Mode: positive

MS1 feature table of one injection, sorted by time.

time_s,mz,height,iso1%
932,594.590,6.0e1,-
932,568.575,5.0e1,-
932,551.533,3.9e1,-
932,245.877,3.6e1,-
932,645.603,2.7e1,-
932,673.646,2.6e1,-
932,505.252,2.5e1,-
932,518.465,2.5e1,-
933,621.605,3.3e1,-
933,637.642,2.8e1,-
933,702.674,2.7e1,-
933,603.559,2.5e1,-
933,186.981,5.2e1,-
933,660.644,4.2e1,-
933,165.989,3.4e1,-
933,593.583,3.3e1,-
933,103.957,2.3e1,-
934,141.984,7.2e1,-
934,593.273,5.4e1,-
934,524.510,4.4e1,-
934,526.536,3.8e1,-
934,642.583,3.0e1,-
934,623.620,3.0e1,-
934,536.517,6.1e1,-
934,243.884,5.7e1,-
934,567.571,3.8e1,-
934,631.593,2.6e1,-
934,661.431,2.3e1,-
934,509.495,2.1e1,-
934,653.669,2.1e1,-
935,604.578,5.7e1,-
935,686.654,3.1e1,-
935,284.911,3.1e1,-
935,553.544,2.5e1,-
935,715.199,2.1e1,-
935,642.597,3.3e1,-
935,480.453,2.1e1,-
936,633.411,5.0e1,-
936,638.656,4.9e1,-
936,614.570,3.2e1,-
936,649.414,2.7e1,-
936,555.564,2.6e1,-
936,467.270,2.2e1,-
936,927.230,2.2e1,-
936,562.533,7.6e1,-
936,616.412,4.2e1,-
936,615.410,3.6e1,-
936,672.644,3.4e1,-
936,505.252,2.9e1,-
936,670.614,2.5e1,-
936,525.523,2.2e1,-
936,103.955,1.9e1,-
937,630.591,4.1e1,-
937,567.560,3.2e1,-
937,616.401,3.2e1,-
937,317.207,3.0e1,-
937,656.607,3.0e1,-
937,146.981,2.9e1,-
937,549.509,2.7e1,-
937,514.530,1.9e1,-
937,596.608,5.5e1,-
937,383.268,4.3e1,-
937,529.248,3.5e1,-
937,783.562,2.9e1,-
937,223.989,2.8e1,-
937,523.501,2.1e1,-
937,521.480,1.8e1,-
938,590.555,6.4e1,-
938,534.497,5.0e1,-
938,553.551,4.2e1,-
938,692.694,3.3e1,-
938,494.459,2.6e1,-
938,413.275,2.5e1,-
938,619.589,2.2e1,-
938,635.623,3.0e1,-
938,651.647,2.5e1,-
938,698.654,2.5e1,-
939,632.609,5.3e1,-
939,714.692,2.8e1,-
939,245.879,2.6e1,-
939,569.577,2.6e1,-
939,865.483,1.8e1,-
939,406.327,5.5e1,-
939,647.628,2.9e1,-
939,927.248,2.6e1,-
939,138.979,2.2e1,-
939,573.521,2.0e1,-
940,580.571,7.3e1,-
940,573.401,3.9e1,-
940,572.523,2.9e1,-
940,561.521,2.4e1,-
940,515.353,2.3e1,-
940,470.475,2.0e1,-
940,486.267,2.0e1,75
940,606.590,7.0e1,-
940,932.629,6.3e1,53
940,523.511,2.8e1,-
940,597.613,2.7e1,-
941,634.624,6.4e1,-
941,782.568,5.9e1,-
